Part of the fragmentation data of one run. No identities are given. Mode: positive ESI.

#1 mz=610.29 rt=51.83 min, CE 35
448.20 999
397.21 957
398.28 229
449.24 216
577.20 210
195.11 165
365.22 129
436.10 127
368.12 119
549.29 102

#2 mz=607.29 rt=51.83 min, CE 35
547.25 999
548.30 140
395.23 116
575.27 60

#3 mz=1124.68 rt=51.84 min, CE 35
1066.57 999
1065.59 749
1106.58 289
1105.58 156
995.56 80
994.52 72
1038.52 59
1067.51 39
1037.56 38
864.52 33

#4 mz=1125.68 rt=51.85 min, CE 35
1067.55 999
1066.67 930
1106.59 270
1107.61 255
1066.06 247
996.66 79
1039.63 67
995.68 65
864.50 56
1038.57 54

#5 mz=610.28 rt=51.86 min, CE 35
448.22 999
397.19 918
449.30 221
577.23 217
398.22 196
195.17 171
365.16 139
436.14 120
368.19 99
236.25 85

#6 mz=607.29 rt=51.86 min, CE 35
547.28 999
548.27 163
395.28 112
575.20 70

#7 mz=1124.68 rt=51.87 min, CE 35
1066.53 999
1065.56 487
1106.61 268
1105.58 116
995.54 90
1038.61 65
1067.52 60
994.54 45
1096.61 33
864.44 31

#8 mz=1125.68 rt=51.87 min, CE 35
1067.58 999
1066.62 786
1107.60 268
1106.60 223
1065.87 114
995.60 79
1039.65 67
996.63 60
1038.61 43
1097.60 40

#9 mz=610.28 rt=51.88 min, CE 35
448.21 999
397.16 862
577.20 239
449.23 227
398.18 218
195.12 162
365.21 143
436.21 129
549.27 109
236.21 94

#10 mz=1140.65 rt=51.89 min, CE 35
1082.51 999
1081.51 777
1122.56 405
1121.58 267
1010.50 46
1054.60 46
1011.50 41
1053.57 35
1083.61 30
1112.59 30

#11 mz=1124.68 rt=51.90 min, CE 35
1066.62 999
1065.72 498
1106.58 293
995.53 94
1105.57 80
1067.58 69
1038.55 66
1096.62 38
994.40 33
864.51 32

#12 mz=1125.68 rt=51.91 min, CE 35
1067.59 999
1066.67 808
1107.60 276
1106.59 222
1065.98 101
996.60 81
995.58 80
1039.59 60
1038.56 42
1097.64 39

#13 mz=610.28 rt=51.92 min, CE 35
448.19 999
397.19 960
449.20 229
577.22 220
398.31 213
195.12 182
436.14 148
365.20 139
368.16 114
549.29 105

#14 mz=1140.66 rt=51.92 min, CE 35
1082.50 999
1081.50 615
1122.57 400
1121.61 223
1083.55 60
1011.56 49
1054.65 47
1010.53 36

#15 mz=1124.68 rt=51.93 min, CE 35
1066.60 999
1065.61 594
1106.54 281
1105.57 142
995.56 90
1038.59 58
1067.57 56
994.56 55
864.44 34
863.44 34

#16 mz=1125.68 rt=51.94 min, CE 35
1066.61 999
1067.57 874
1106.60 255
1107.60 253
1065.91 128
995.51 104
996.55 71
1039.61 60
1038.66 55
864.48 42

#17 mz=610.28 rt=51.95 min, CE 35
448.17 999
397.22 952
577.23 243
449.18 233
398.28 214
195.06 181
365.25 134
368.16 126
436.18 119
578.27 87

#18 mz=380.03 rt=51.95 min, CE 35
311.96 999
311.11 268
310.00 63

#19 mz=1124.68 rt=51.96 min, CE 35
1066.56 999
1065.57 468
1106.63 244
1105.72 118
995.69 87
1038.61 65
1067.49 64
994.50 47
1096.61 36
864.45 35

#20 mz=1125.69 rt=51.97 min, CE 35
1066.51 999
1067.56 733
1106.59 226
1107.60 204
995.62 89
996.60 65
1038.62 51
1039.61 39
864.50 34

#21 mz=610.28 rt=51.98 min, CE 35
448.22 999
397.21 949
449.22 229
398.27 225
577.25 219
195.14 177
368.10 140
365.22 132
436.08 128
549.25 85

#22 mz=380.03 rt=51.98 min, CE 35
312.00 999
311.18 505
310.12 147

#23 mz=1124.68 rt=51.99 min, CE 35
1065.59 999
1066.58 879
1105.62 238
1106.63 225
994.54 96
995.58 66
1037.64 50
1038.59 46
863.44 36
1067.53 35

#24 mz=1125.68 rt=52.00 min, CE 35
1066.69 999
1067.60 609
1106.63 283
1066.08 262
1107.62 168
1038.57 73
995.70 69
996.71 54
864.56 44
1039.69 40

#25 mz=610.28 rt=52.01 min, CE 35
448.14 999
397.21 963
449.27 234
577.20 224
398.23 206
195.22 174
365.19 131
436.12 129
368.17 116
578.17 100

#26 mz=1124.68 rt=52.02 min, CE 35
1065.62 999
1066.55 915
1105.56 258
1106.60 230
994.52 92
995.54 71
1037.57 54
1038.58 53
863.42 43
1067.55 35

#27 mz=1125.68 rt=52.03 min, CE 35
1066.57 999
1067.59 859
1107.59 233
1106.62 224
995.61 79
996.56 67
1038.58 55
1039.56 53
864.47 42

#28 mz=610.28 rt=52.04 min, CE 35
448.16 999
397.20 967
577.26 266
449.17 239
398.22 216
195.10 178
365.22 141
436.21 123
236.21 91
368.26 80

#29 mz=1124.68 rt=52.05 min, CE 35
1066.60 999
1065.61 695
1106.61 245
1105.59 162
995.55 78
1038.59 63
994.53 63
1067.59 48
1037.52 36
1096.61 34

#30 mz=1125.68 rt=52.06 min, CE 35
1067.57 999
1066.56 865
1107.60 269
1106.62 185
995.63 78
996.58 78
1039.53 60
1038.51 53
864.50 36
1097.59 34

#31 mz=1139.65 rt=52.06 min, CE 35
1081.49 999
1121.52 400
1082.58 67
1010.46 52
1053.55 47
1111.53 31

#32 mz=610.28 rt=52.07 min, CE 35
448.16 999
397.20 885
449.24 247
577.28 244
398.33 223
195.06 172
436.13 140
365.22 135
368.13 119
236.14 88

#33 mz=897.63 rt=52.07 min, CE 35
701.49 999
593.35 949
727.65 752
765.24 628
861.48 620
573.32 557
703.19 524
768.41 505
879.53 477
783.24 416

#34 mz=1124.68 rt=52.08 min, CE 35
1066.60 999
1065.55 913
1106.59 288
1105.61 218
995.53 87
994.54 80
1038.62 63
1037.59 54
863.50 46
1067.67 45

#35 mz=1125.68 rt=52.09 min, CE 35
1066.78 999
1067.65 852
1107.59 295
1106.59 219
1066.07 212
996.60 89
995.56 79
1039.63 56
1038.53 51
1097.73 38

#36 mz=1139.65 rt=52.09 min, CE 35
1081.51 999
1121.51 390
1082.53 65
1053.56 46
1010.45 39
1122.66 31

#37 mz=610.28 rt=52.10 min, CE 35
448.19 999
397.19 850
398.21 224
577.25 213
449.23 207
195.10 151
365.23 129
436.22 125
368.18 106
236.20 85

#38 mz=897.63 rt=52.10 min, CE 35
879.05 999
879.82 825
766.40 593
515.23 587
818.40 529
547.31 503
799.72 488
594.34 484
669.49 347
744.31 336

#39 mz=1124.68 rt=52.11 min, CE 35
1066.56 999
1065.52 839
1106.58 267
1105.62 201
995.58 94
994.56 89
1038.63 63
1037.62 46
1067.66 42
863.40 36

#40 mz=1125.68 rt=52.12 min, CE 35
1067.59 999
1066.62 826
1107.60 294
1106.60 214
1065.88 112
995.62 79
996.52 78
1039.62 48
864.49 41
1038.77 39

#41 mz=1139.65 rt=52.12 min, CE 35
1081.53 999
1121.52 360
1082.63 79
1010.40 51
1053.55 35

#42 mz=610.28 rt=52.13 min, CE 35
448.15 999
397.25 932
449.18 237
577.23 226
398.22 212
195.07 159
365.23 125
436.16 113
368.14 110
578.22 86

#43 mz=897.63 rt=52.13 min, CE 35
350.16 999
527.97 991
740.37 961
851.48 580
589.44 572
739.32 444
868.36 428
557.59 420
349.49 390
702.29 390

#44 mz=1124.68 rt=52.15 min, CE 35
1066.60 999
1065.57 969
1106.58 253
1105.59 216
995.55 91
994.52 87
1038.62 59
1037.59 52
1067.60 50
863.51 37

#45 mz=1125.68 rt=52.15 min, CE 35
1066.81 999
1067.64 954
1107.61 330
1106.61 206
1066.05 191
995.56 84
996.56 78
1038.51 69
1039.59 61
864.51 43

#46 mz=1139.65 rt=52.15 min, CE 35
1081.45 999
1121.54 399
1082.60 68
1010.45 51
1053.55 47

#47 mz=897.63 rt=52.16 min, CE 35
593.20 999
850.79 889
830.57 823
784.55 788
814.17 740
783.69 665
619.48 645
879.81 516
792.39 506
375.00 504

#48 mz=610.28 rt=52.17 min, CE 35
448.16 999
397.21 916
577.18 229
398.24 224
449.31 209
195.09 153
365.22 126
436.20 119
368.14 100
236.28 90

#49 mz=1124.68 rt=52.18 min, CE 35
1066.59 999
1065.57 740
1106.61 275
1105.59 190
995.61 78
994.57 71
1038.58 63
1067.61 45
1037.60 41
1096.60 38

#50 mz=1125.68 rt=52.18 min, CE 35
1067.56 999
1066.54 532
1107.60 278
1106.53 110
996.63 75
1039.57 61
995.59 57
1038.46 33
1097.57 31

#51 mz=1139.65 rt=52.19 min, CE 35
1081.56 999
1121.50 372
1082.50 78
1010.46 58
1053.50 50
1122.53 31

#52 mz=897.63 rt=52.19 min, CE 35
879.60 999
701.33 273
738.72 220
714.73 206
548.34 155
599.37 112
606.51 111
607.46 98
751.24 97
850.96 84

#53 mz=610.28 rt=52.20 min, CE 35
448.18 999
397.19 908
449.29 277
398.32 236
577.23 210
195.04 178
436.16 135
365.24 118
368.20 115
578.34 96

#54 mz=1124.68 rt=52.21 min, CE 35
1065.62 999
1066.55 879
1106.57 236
1105.59 233
994.65 89
995.56 75
1038.63 58
1037.62 53
863.48 39
1096.54 31

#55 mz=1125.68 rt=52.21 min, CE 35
1067.57 999
1066.63 718
1107.59 293
1106.60 183
1066.00 182
996.63 84
995.62 76
1039.63 65
1038.67 41
1097.64 37

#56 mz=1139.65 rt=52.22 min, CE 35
1081.51 999
1121.50 400
1082.53 83
1010.40 50
1053.55 40
1122.62 32

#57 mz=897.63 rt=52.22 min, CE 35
879.74 999
607.27 735
560.98 673
702.47 670
785.81 603
757.42 589
767.44 584
838.11 562
526.41 481
646.47 471

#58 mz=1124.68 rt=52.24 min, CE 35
1066.54 999
1065.52 870
1106.59 260
1105.60 199
994.57 78
995.59 74
1038.63 65
1037.58 50
1067.57 45
863.51 40

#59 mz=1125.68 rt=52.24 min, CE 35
1067.57 999
1066.52 295
1107.60 246
996.57 69
1068.55 67
1106.72 65
1039.72 56
1097.63 40
865.53 34
995.67 33

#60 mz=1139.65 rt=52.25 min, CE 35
1081.52 999
1121.53 386
1082.62 80
1053.50 53
1010.49 44
1111.52 30

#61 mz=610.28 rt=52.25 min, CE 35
448.15 999
397.22 930
449.14 243
398.32 230
577.28 224
365.23 156
195.10 155
368.12 125
436.14 125
236.21 99

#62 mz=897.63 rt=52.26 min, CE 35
879.41 999
851.63 568
593.39 506
869.51 480
618.95 469
767.65 295
559.72 293
489.89 268
523.80 245
623.29 235

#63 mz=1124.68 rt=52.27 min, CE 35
1066.61 999
1065.69 826
1106.62 299
1105.59 143
995.55 85
1038.58 84
994.54 59
1067.65 54
1037.57 37
1096.56 32

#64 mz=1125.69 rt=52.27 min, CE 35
1067.55 999
1066.64 774
1107.61 281
1106.63 168
1065.83 106
996.55 72
995.64 63
1039.70 53
1038.64 40
864.58 40

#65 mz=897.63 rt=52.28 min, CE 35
879.37 999
701.50 476
544.12 396
783.61 390
729.63 297
865.51 291
580.71 288
547.37 277
681.11 245
588.45 189

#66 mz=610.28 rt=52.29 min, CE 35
448.18 999
397.20 967
449.21 224
398.31 223
577.22 220
195.16 167
436.17 121
365.21 120
368.18 107
236.18 82

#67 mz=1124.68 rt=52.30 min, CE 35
1066.61 999
1065.73 473
1106.62 280
995.55 83
1105.55 77
1067.54 71
1038.60 56
994.65 44
1096.63 36
949.65 34

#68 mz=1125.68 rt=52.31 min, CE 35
1066.56 999
1067.58 947
1107.61 260
1106.57 215
995.57 72
996.60 71
1038.68 50
1039.60 50
864.48 36
1068.48 34

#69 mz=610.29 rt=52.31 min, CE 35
448.15 999
397.21 887
577.24 223
398.23 216
449.18 210
195.13 169
365.24 116
436.15 109
236.15 97
368.20 86

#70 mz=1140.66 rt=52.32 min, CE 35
1081.52 999
1082.53 968
1122.56 394
1121.59 367
1010.55 46
1011.55 45
1053.62 39
1054.63 38
1083.57 33
1111.56 30

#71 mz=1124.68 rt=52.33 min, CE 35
1065.56 999
1066.56 857
1106.60 238
1105.62 223
994.56 86
995.56 71
1037.61 58
1038.60 51
863.49 41
1067.61 34

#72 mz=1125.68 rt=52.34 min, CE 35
1066.52 999
1067.60 858
1107.60 252
1106.60 221
995.60 92
996.58 65
1039.63 55
1038.68 50
864.50 38
1096.56 36

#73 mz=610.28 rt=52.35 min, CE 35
448.16 999
397.24 931
449.19 238
398.25 224
577.23 217
195.14 173
436.20 132
365.29 129
368.22 112
236.17 98

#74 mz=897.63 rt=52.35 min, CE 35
878.91 999
784.26 773
709.54 563
533.30 540
607.27 374
861.92 319
367.12 260
861.29 229
615.67 214
364.17 210

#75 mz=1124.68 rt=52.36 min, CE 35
1065.58 999
1066.58 960
1106.60 229
1105.60 220
995.54 78
994.55 78
1038.54 63
1037.57 53
863.46 50
1067.65 41

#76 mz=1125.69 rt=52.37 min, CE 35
1066.53 999
1067.57 918
1107.59 265
1106.61 226
995.64 71
996.57 67
1039.68 60
1038.77 53
864.45 36
1097.68 35

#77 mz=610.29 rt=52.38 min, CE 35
448.21 999
397.19 932
449.28 227
398.23 211
577.17 206
195.13 149
436.20 139
365.21 124
368.15 103
236.24 84

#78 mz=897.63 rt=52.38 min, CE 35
753.34 999
752.18 941
879.63 885
654.64 722
577.16 694
599.59 605
865.60 572
877.62 571
535.40 512
575.10 491

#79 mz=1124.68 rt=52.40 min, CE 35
1066.60 999
1065.59 672
1106.58 266
1105.56 137
995.54 82
994.47 67
1038.60 63
1067.57 45
863.39 39
1037.61 36

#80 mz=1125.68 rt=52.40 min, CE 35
1066.69 999
1067.60 977
1107.63 301
1106.69 244
1065.98 212
995.63 95
996.63 81
1039.68 56
1038.72 51
864.50 43

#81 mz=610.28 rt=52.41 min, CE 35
448.19 999
397.21 990
398.25 241
449.19 228
577.21 224
195.12 169
365.23 138
436.17 132
368.12 126
236.25 104

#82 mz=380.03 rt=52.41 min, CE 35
311.97 999
311.03 370
310.00 97

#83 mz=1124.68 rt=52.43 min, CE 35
1065.57 999
1066.58 870
1106.61 232
1105.56 219
994.50 85
995.55 74
1038.58 61
1037.59 51
863.48 39
1067.51 32

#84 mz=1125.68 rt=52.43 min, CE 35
1066.65 999
1067.58 884
1107.56 258
1106.54 241
1065.97 155
995.65 76
996.61 72
1038.65 59
1039.65 51
864.51 39

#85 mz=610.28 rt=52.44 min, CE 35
448.21 999
397.18 974
449.28 229
398.21 229
577.25 200
195.11 168
365.20 134
436.17 133
549.24 111
368.28 105

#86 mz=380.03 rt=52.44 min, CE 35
312.00 999
311.17 399
310.15 112

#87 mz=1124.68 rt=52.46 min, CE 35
1065.56 999
1066.56 839
1105.60 234
1106.60 233
994.52 92
995.55 77
1037.58 49
1038.59 47
863.39 37
1095.54 37

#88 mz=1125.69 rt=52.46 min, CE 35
1067.58 999
1066.55 470
1107.59 270
1106.58 89
996.52 67
995.54 50
1039.59 50
1097.58 36
1038.78 36
1068.50 34

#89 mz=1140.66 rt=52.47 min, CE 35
1082.56 999
1081.57 633
1122.52 366
1121.55 251
1011.55 48
1054.62 44
1083.68 40
1010.46 38

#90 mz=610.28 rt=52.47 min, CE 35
448.20 999
397.23 889
449.17 226
398.24 226
577.24 212
195.12 170
436.05 124
365.20 119
549.25 119
368.18 109

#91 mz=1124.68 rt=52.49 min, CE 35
1066.58 999
1065.61 700
1106.59 253
1105.56 168
995.61 83
994.50 69
1038.61 56
1067.65 51
1037.55 42
1096.66 37

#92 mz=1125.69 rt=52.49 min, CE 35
1067.54 999
1066.58 548
1107.64 256
1106.61 120
996.60 74
995.60 58
1065.66 50
1039.61 46
1068.70 41
864.47 32

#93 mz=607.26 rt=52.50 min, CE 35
547.27 999
579.27 445
548.24 96
395.16 86
519.25 75
580.26 54
575.20 45

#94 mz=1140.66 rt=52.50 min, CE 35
1082.51 999
1081.57 845
1122.53 427
1121.54 313
1010.49 47
1011.51 47
1054.54 46
1053.57 34
1083.65 30

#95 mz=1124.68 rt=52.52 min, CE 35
1066.59 999
1065.58 812
1106.57 269
1105.53 182
994.50 87
995.52 85
1038.60 59
1037.61 40
863.46 40
1067.54 39

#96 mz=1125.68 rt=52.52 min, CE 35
1067.57 999
1066.58 657
1107.68 231
1106.84 162
996.54 80
995.56 62
1039.64 59
1065.68 58
1097.65 39
864.55 36

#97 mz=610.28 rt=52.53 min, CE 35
397.27 999
448.15 998
577.23 244
398.26 222
449.15 212
549.26 195
195.09 158
365.21 155
436.10 149
368.14 111

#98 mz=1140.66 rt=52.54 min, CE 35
1081.59 999
1082.54 946
1122.52 391
1121.52 336
1011.55 51
1010.40 47
1054.59 47
1083.55 41
1053.48 36

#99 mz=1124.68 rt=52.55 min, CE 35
1066.59 999
1065.63 582
1106.56 264
1105.54 131
995.55 88
1038.57 64
994.49 63
1037.58 40
1067.58 39
1096.55 33

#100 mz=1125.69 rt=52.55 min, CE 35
1067.56 999
1066.63 785
1107.61 272
1106.61 186
996.55 95
1065.87 83
1039.57 72
995.55 67
1068.53 43
1038.56 42

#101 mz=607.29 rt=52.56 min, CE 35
547.29 999
579.25 195
548.29 101
395.17 57
575.21 41

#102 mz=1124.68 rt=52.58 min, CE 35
1065.60 999
1066.57 898
1105.59 246
1106.61 238
994.49 82
995.57 73
1037.59 51
1038.57 50
863.38 45
864.47 40

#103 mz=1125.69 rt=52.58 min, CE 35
1066.79 999
1067.64 829
1107.55 286
1106.55 208
1066.06 206
995.72 79
1039.63 73
996.59 70
1038.62 53
1068.61 46

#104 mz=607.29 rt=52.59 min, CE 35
547.31 999
579.20 118
548.26 76
395.22 55
575.34 33

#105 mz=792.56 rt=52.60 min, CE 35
757.36 999
353.23 639
405.31 357
369.20 320
387.19 289
261.18 276
739.30 158
423.21 152
351.29 129
243.26 128

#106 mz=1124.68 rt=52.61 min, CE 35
1066.58 999
1065.57 378
1106.63 228
1105.74 90
995.53 77
1038.51 70
1067.63 45
864.50 36
994.47 32
1096.63 31

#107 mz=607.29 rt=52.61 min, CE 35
547.34 999
548.32 95
579.26 90
395.19 45
575.25 43

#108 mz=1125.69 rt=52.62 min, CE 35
1067.58 999
1066.65 770
1107.58 303
1106.58 215
1065.99 157
995.78 77
996.63 69
1039.59 63
1038.65 49
864.45 41

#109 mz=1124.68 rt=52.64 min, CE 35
1065.58 999
1066.56 887
1106.60 251
1105.58 231
995.54 85
994.54 74
1038.54 65
1067.65 50
1037.58 49
1096.60 37

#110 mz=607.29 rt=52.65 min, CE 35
547.24 999
548.35 70
579.27 60
575.23 36
395.23 30

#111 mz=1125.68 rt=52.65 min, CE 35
1066.60 999
1067.58 606
1106.60 260
1107.61 176
1065.90 136
995.62 92
1038.65 59
996.65 51
1039.65 41
864.51 39

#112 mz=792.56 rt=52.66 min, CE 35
757.35 999
353.24 489
387.29 342
261.35 342
405.31 268
369.20 245
335.31 197
423.16 188
739.23 145
756.70 130

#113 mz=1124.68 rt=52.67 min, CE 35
1066.59 999
1065.56 944
1106.60 259
1105.61 220
994.57 82
995.60 82
1038.64 68
1037.59 53
863.48 43
1096.55 36

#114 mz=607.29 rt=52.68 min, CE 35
547.27 999
548.34 75
579.29 52
575.24 38

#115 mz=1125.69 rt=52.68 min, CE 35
1067.59 999
1066.74 828
1107.58 311
1106.60 171
1065.99 149
996.62 87
1039.63 84
995.63 60
1068.64 57
1038.69 54

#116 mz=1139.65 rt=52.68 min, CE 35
1081.53 999
1121.57 340
1082.53 54
1053.53 49
1010.52 41

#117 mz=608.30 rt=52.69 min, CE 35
547.29 999
548.26 408
579.31 45
575.26 37

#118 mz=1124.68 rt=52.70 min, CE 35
1066.53 999
1065.54 892
1106.60 262
1105.62 199
994.55 80
995.61 78
1038.64 55
1037.58 47
1067.59 43
864.43 40

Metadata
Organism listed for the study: Spinacia oleracea
Mass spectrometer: LTQ-FT (Thermo Fisher Scientific)
This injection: cultivar: Kanaji; tissue: leaf; organism: Spinacia oleracea; treatment: UV cut film
